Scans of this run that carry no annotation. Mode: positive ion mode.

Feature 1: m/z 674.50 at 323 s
m/z	height
112.891	0.24
221.085	0.20
245.079	0.17
261.057	0.20
307.042	0.19
329.025	0.16
341.015	0.38
342.011	0.17
343.010	0.17
355.064	0.16
383.308	0.19
429.086	1.00
430.089	0.28
431.085	0.32
518.067	0.21
640.225	0.48
640.657	0.35
655.533	0.35
656.220	0.25
656.273	0.20
656.560	0.29
657.212	0.41
658.268	0.39
665.296	0.30
667.301	0.16
669.278	0.31
672.088	0.20
672.198	0.28

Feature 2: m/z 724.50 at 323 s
m/z	height
629.648	0.44
656.237	0.26
702.336	0.35
702.647	0.29
703.530	0.29
704.347	1.00
704.686	0.82
705.303	0.29
707.762	0.29
709.678	0.35
710.033	0.44
710.345	0.29
710.884	0.41
711.298	0.35
712.009	0.86
712.323	0.38
712.631	0.80
714.190	0.36
714.314	0.29
715.300	0.36
716.086	0.41
716.347	0.98
716.593	0.53
716.845	0.77
721.834	0.30
722.346	0.33
722.574	0.53
722.841	0.36

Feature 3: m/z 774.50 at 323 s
m/z	height
112.896	0.32
281.037	0.23
307.040	0.41
493.405	0.24
500.112	0.28
503.111	0.31
656.231	0.28
743.919	0.25
751.057	0.22
753.640	0.45
755.341	0.37
757.397	0.22
757.679	0.20
758.216	0.82
758.379	0.20
758.625	0.22
759.227	0.20
759.282	0.35
760.224	0.83
761.203	0.50
761.275	0.20
765.339	1.00
765.677	0.50
766.015	0.28
766.321	0.23
767.855	0.33
769.182	0.75
772.301	0.68

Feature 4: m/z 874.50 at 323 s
m/z	height
307.047	0.16
577.526	0.13
851.454	0.21
852.806	0.14
852.839	0.11
853.784	0.17
854.844	0.39
857.365	0.11
859.646	0.13
860.374	0.36
861.766	0.22
862.084	0.33
862.364	0.54
864.318	0.11
864.758	0.11
865.240	0.11
866.744	0.14
867.767	0.20
870.057	0.17
872.844	1.00

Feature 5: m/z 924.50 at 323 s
m/z	height
307.045	0.35
864.334	0.37
900.772	0.59
901.118	0.78
901.393	0.80
901.465	0.51
901.795	0.80
902.100	0.32
902.965	0.24
904.847	0.27
907.291	0.32
907.674	0.38
907.703	0.49
907.959	0.95
908.256	0.43
908.442	1.00
910.218	0.32
910.794	0.32
913.744	0.43
916.412	0.33
919.288	0.41
919.730	0.74
921.078	0.38
921.743	0.32
922.425	0.22
922.785	0.22
922.863	0.25
922.901	0.43

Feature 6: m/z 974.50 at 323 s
m/z	height
307.051	0.14
954.453	1.00
954.647	0.17
954.790	0.82
955.124	0.79
955.461	0.45
955.812	0.31
956.138	0.20
956.419	0.12
956.812	0.17
957.791	0.21
957.960	0.21
958.495	0.17
961.774	0.15
962.119	0.18
962.446	0.39
962.783	0.27
963.126	0.13
963.466	0.18
963.679	0.19
963.837	0.14
967.093	0.13
967.125	0.12
967.778	0.21
968.133	0.31
968.465	0.48
968.786	0.31
969.152	0.41

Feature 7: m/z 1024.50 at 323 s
m/z	height
307.048	0.33
366.131	0.22
808.554	0.21
954.808	0.23
965.271	0.31
992.487	0.31
996.128	0.24
996.772	0.31
1001.430	0.32
1003.064	0.24
1003.453	0.32
1004.805	0.55
1005.812	0.24
1006.498	0.16
1007.062	0.79
1009.093	0.24
1010.453	0.32
1010.828	0.32
1011.163	1.00
1012.542	0.24
1012.698	0.36
1016.540	0.16
1018.293	0.24
1018.874	0.40
1020.493	0.24
1020.831	0.16
1021.991	0.24
1022.587	0.24

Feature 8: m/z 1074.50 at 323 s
m/z	height
112.896	0.33
308.040	0.45
918.158	0.41
1034.127	0.33
1039.183	0.33
1040.918	0.77
1047.846	0.44
1048.833	0.44
1050.838	0.44
1051.529	0.33
1051.845	0.55
1051.976	0.44
1052.840	0.33
1053.407	0.33
1053.536	0.33
1054.246	0.44
1055.370	0.89
1058.478	0.44
1059.292	0.33
1060.924	0.44
1061.495	0.44
1062.516	1.00
1062.825	0.33
1068.357	0.33
1068.823	0.45
1069.927	0.33
1071.253	0.45
1072.936	0.22

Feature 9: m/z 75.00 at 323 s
m/z	height
51.020	0.02
52.023	0.02
53.002	0.16
53.038	0.04
55.054	0.03
56.050	0.02
56.964	0.02
58.029	0.03
58.065	0.03
59.049	1.00
60.045	0.15
61.030	0.15
63.018	0.02
65.037	0.01
68.054	0.02
69.044	0.24
72.080	0.08

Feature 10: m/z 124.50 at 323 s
m/z	height
55.016	0.23
55.053	0.21
56.050	0.13
58.064	0.61
59.049	0.62
59.070	0.18
65.038	0.51
69.034	0.15
69.068	0.19
70.065	0.33
73.064	0.21
77.039	0.32
79.052	0.26
80.051	0.16
82.062	0.17
84.042	0.15
86.059	0.39
86.095	0.61
87.044	0.18
89.058	0.37
91.051	0.26
93.034	0.13
93.059	0.21
110.035	0.18
115.038	0.21
118.085	1.00
119.036	0.33
121.027	0.34

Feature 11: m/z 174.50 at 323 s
m/z	height
55.054	0.12
56.049	0.09
61.010	0.11
72.079	0.24
78.033	0.07
89.058	0.14
91.054	0.09
92.049	0.11
103.037	0.07
104.051	0.10
107.048	0.15
108.044	0.15
110.060	0.12
113.104	0.10
133.030	0.17
135.043	0.41
136.038	0.41
136.074	0.10
146.062	0.08
147.050	0.07
149.022	0.14
151.095	0.12
153.065	1.00
154.066	0.13
159.111	0.46
160.110	0.06
162.111	0.06
171.108	0.09

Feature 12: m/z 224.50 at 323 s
m/z	height
58.066	0.18
70.065	0.38
85.029	0.44
91.055	0.52
93.070	0.27
95.049	0.19
107.052	0.20
119.017	0.31
119.049	0.58
123.044	0.61
129.070	0.20
130.067	0.24
132.049	0.21
136.075	0.88
142.087	0.54
147.046	0.32
149.023	0.59
159.065	0.35
163.040	0.20
165.055	1.00
175.089	0.20
177.056	0.18
177.101	0.49
205.160	0.55
217.108	0.20
218.137	0.48
220.182	0.26
222.116	0.24

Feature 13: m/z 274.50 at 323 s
m/z	height
85.028	0.05
121.028	0.05
125.071	0.04
136.064	0.10
137.047	0.61
138.049	0.05
139.050	0.03
144.104	0.03
149.024	1.00
150.027	0.11
152.059	0.05
158.089	0.03
159.027	0.08
166.073	0.10
175.118	0.07
193.085	0.04
195.112	0.06
205.088	0.08
252.160	0.05
254.160	0.05
255.163	0.05
257.115	0.06
258.131	0.05
260.163	0.04
262.165	0.09
267.159	0.05
268.106	0.04
271.189	0.04

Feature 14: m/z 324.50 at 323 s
m/z	height
156.075	0.11
168.067	0.12
172.129	0.12
174.999	0.11
175.051	0.13
188.053	0.13
189.081	0.12
197.924	0.13
205.107	0.11
271.091	0.10
291.073	0.15
291.215	0.10
292.127	0.10
304.176	0.10
305.123	0.30
307.046	1.00
307.139	0.12
308.046	0.13
309.044	0.16
309.154	0.10
316.113	0.10
317.115	0.10
319.133	0.29
320.103	0.18
320.154	0.17
321.126	0.25
322.113	0.10
322.194	0.23

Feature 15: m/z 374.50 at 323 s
m/z	height
73.045	0.30
129.056	0.20
147.067	0.14
149.022	0.58
159.114	0.13
199.921	0.15
209.044	0.24
223.103	0.17
225.014	0.13
266.997	0.83
268.000	0.20
268.996	0.17
281.050	0.30
334.159	0.14
341.097	0.18
351.108	0.12
352.190	0.20
353.238	0.13
355.070	1.00
356.071	0.50
357.071	0.22
358.065	0.12
359.076	0.12
364.142	0.15
365.174	0.14
371.104	0.60
371.233	0.32
372.103	0.26

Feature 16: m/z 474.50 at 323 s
m/z	height
73.045	0.20
147.064	0.32
207.030	0.31
221.083	0.38
222.081	0.11
223.070	0.15
281.048	0.19
295.107	0.13
324.986	0.16
341.014	1.00
342.014	0.25
343.013	0.25
344.016	0.12
355.069	0.12
369.124	0.18
370.129	0.12
429.091	0.47
430.089	0.18
431.088	0.12
445.119	0.73
446.121	0.35
447.119	0.26
448.123	0.16
455.152	0.11
456.141	0.87
458.266	0.11
462.152	0.35
464.238	0.11

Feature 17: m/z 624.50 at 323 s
m/z	height
221.086	0.20
281.050	0.09
336.070	0.07
355.070	0.44
356.066	0.21
357.069	0.22
484.142	0.06
579.524	0.08
601.315	0.07
602.299	0.06
604.151	0.09
605.582	0.07
605.986	0.07
608.233	0.09
609.516	0.07
610.183	1.00
611.182	0.88
612.181	0.45
612.257	0.24
613.183	0.26
614.169	0.11
615.534	0.06
616.263	0.09
617.303	0.10
618.261	0.12
619.288	0.10
619.922	0.06
620.270	0.07

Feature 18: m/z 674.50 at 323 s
m/z	height
112.895	0.35
221.086	0.34
341.021	0.75
355.071	0.85
429.092	1.00
430.090	0.33
431.093	0.38
567.026	0.41
635.575	0.38
640.254	0.46
653.105	0.44
654.697	0.44
655.276	0.60
656.214	0.44
656.311	0.38
656.971	0.49
657.293	0.46
658.323	0.60
661.965	0.44
662.321	0.33
662.713	0.33
664.452	0.33
665.575	0.66
665.815	0.33
666.066	0.69
671.537	0.33
672.233	0.50
672.328	0.42

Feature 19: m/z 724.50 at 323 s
m/z	height
307.051	0.24
694.865	0.30
699.765	0.28
701.231	0.36
704.645	0.30
705.313	0.20
705.669	0.40
709.661	0.40
710.344	1.00
710.621	0.36
711.654	0.20
712.255	0.20
712.976	0.24
716.094	0.54
716.333	0.52
716.591	0.69
716.845	0.48
717.328	0.54
717.975	0.36
719.845	0.24
719.913	0.24
720.326	0.28
720.387	0.36
721.623	0.20
722.348	0.47
722.590	0.36
722.658	0.22
722.845	0.24

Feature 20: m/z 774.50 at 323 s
m/z	height
112.892	0.22
341.030	0.22
355.060	0.19
481.376	0.30
516.102	0.23
577.539	0.25
656.211	0.22
751.308	0.47
754.862	0.38
755.347	0.24
758.221	0.62
758.338	0.47
759.210	1.00
759.373	0.95
759.973	0.47
760.210	0.60
761.308	0.38
762.211	0.67
764.179	0.28
764.616	0.26
765.325	0.93
765.674	0.53
766.004	0.33
766.340	0.33
766.629	0.33
769.681	0.43
771.803	0.24
772.309	0.53

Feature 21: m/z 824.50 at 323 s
m/z	height
281.054	0.06
307.040	0.07
551.497	0.07
806.919	0.08
808.355	0.06
808.833	0.06
810.634	0.37
810.883	1.00
811.136	0.45
811.383	0.42
811.638	0.22
811.896	0.08
812.150	0.06
813.358	0.07
815.914	0.08
816.275	0.07
816.383	0.16
816.637	0.19
816.881	0.13
817.132	0.06
817.374	0.07
820.371	0.10
820.638	0.08
820.878	0.07
821.137	0.17
821.396	0.22
821.634	0.12
821.895	0.08

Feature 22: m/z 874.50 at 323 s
m/z	height
268.005	0.13
307.044	0.28
577.530	0.16
579.522	0.14
598.845	0.13
850.372	0.16
853.206	0.25
853.802	0.25
854.074	0.29
855.856	0.29
856.102	0.22
856.437	0.32
859.398	0.16
861.319	0.41
861.677	0.38
862.405	0.29
862.744	0.22
866.625	0.13
867.719	0.19
869.755	0.16
869.880	0.13
870.409	0.19
871.338	0.16
872.344	0.15
872.731	0.24
872.838	1.00

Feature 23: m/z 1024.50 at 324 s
m/z	height
307.042	0.41
846.563	0.30
861.577	0.31
978.997	0.33
982.048	0.57
995.744	0.33
998.429	0.82
1001.768	0.91
1003.442	0.33
1003.737	0.33
1005.485	0.74
1006.011	0.41
1008.835	0.58
1010.141	0.50
1010.468	0.33
1011.176	0.91
1011.494	0.37
1012.714	0.33
1013.467	0.42
1014.710	0.33
1014.782	0.33
1016.087	0.33
1018.385	0.42
1019.142	0.42
1020.477	0.33
1021.334	1.00
1021.844	0.25
1022.359	0.25

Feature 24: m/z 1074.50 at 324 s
m/z	height
112.894	0.22
307.040	0.56
500.117	0.47
994.448	0.70
1039.348	0.36
1041.626	0.36
1044.769	0.27
1052.534	0.27
1054.849	0.45
1056.173	0.36
1056.404	0.54
1056.941	0.18
1057.961	0.36
1061.372	0.36
1061.497	0.27
1061.874	0.27
1062.407	0.27
1062.780	0.45
1063.978	0.18
1064.153	0.18
1066.149	1.00
1066.914	0.27
1067.380	0.18
1068.543	0.46
1068.788	0.27
1070.298	0.36

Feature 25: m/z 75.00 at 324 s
m/z	height
51.025	0.02
53.002	0.22
53.039	0.07
55.020	0.01
55.055	0.09
56.055	0.01
57.033	0.03
58.031	0.03
58.067	0.06
58.868	0.08
59.050	1.00
60.045	0.14
61.034	0.12
63.997	0.01
65.037	0.01
69.045	0.14
70.047	0.01
70.066	0.07
71.087	0.02
72.042	0.03
72.083	0.02
72.936	0.02
73.066	0.02

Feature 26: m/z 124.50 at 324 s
m/z	height
55.020	0.12
55.054	0.14
56.050	0.11
58.064	0.76
59.048	0.40
59.072	0.19
65.038	0.26
67.049	0.14
70.064	0.18
72.078	0.11
73.063	0.20
77.038	0.16
79.054	0.11
84.042	0.23
86.059	0.34
86.095	0.36
89.058	0.22
91.054	0.11
93.053	0.16
110.037	0.14
115.041	0.24
116.071	0.24
117.074	0.09
118.085	1.00
119.034	0.17
120.082	0.15
121.031	0.30
121.067	0.14

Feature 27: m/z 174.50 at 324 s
m/z	height
55.053	0.13
56.049	0.13
59.050	0.07
61.009	0.10
67.041	0.08
72.079	0.34
89.058	0.15
92.048	0.08
104.050	0.11
107.047	0.17
108.043	0.16
110.059	0.10
113.106	0.14
119.050	0.10
133.029	0.17
135.043	0.43
136.038	0.42
136.074	0.09
146.062	0.10
147.054	0.07
149.023	0.09
151.095	0.20
153.064	1.00
154.068	0.15
159.111	0.49
160.105	0.11
162.110	0.09
171.111	0.10

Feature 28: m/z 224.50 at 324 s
m/z	height
70.063	0.24
85.027	0.32
91.053	0.28
93.068	0.16
119.016	0.24
119.047	0.55
121.062	0.16
123.042	0.51
130.066	0.18
136.075	1.00
137.079	0.17
142.085	0.38
145.099	0.19
147.043	0.38
149.022	0.43
159.064	0.39
163.038	0.20
165.055	0.87
175.091	0.16
177.102	0.37
203.140	0.20
204.133	0.16
205.158	0.87
218.139	0.56
219.142	0.17
219.176	0.18
220.182	0.37
222.114	0.22

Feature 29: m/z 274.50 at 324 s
m/z	height
112.050	0.06
121.026	0.04
127.049	0.05
136.061	0.10
137.044	0.59
138.048	0.06
139.046	0.05
149.022	1.00
150.024	0.09
151.059	0.09
152.057	0.05
153.038	0.05
159.026	0.13
166.070	0.17
193.086	0.06
195.111	0.08
198.088	0.05
203.103	0.05
205.085	0.10
223.105	0.05
252.157	0.06
254.159	0.08
257.108	0.06
258.128	0.07
261.090	0.04
262.162	0.09
265.143	0.05
267.126	0.05

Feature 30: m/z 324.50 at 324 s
m/z	height
136.071	0.11
159.110	0.14
175.002	0.14
181.087	0.15
188.051	0.11
197.925	0.22
235.115	0.14
262.075	0.17
285.231	0.14
301.141	0.18
302.146	0.10
303.176	0.12
305.077	0.10
305.129	0.31
306.162	0.14
307.043	1.00
308.047	0.19
309.044	0.21
309.116	0.12
310.171	0.20
311.152	0.13
313.064	0.11
313.227	0.12
316.123	0.20
319.128	0.41
320.152	0.14
321.101	0.35
322.119	0.16

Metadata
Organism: Homo sapiens
Acquired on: TripleTOF 5600+
Sample: material: serum; clinical group: NASH with hepatocellular carcinoma; method: SWATH positive mode
Project: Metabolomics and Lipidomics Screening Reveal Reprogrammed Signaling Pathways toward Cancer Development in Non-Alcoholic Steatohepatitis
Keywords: NASH, HCC, Cancer, Metabolomics
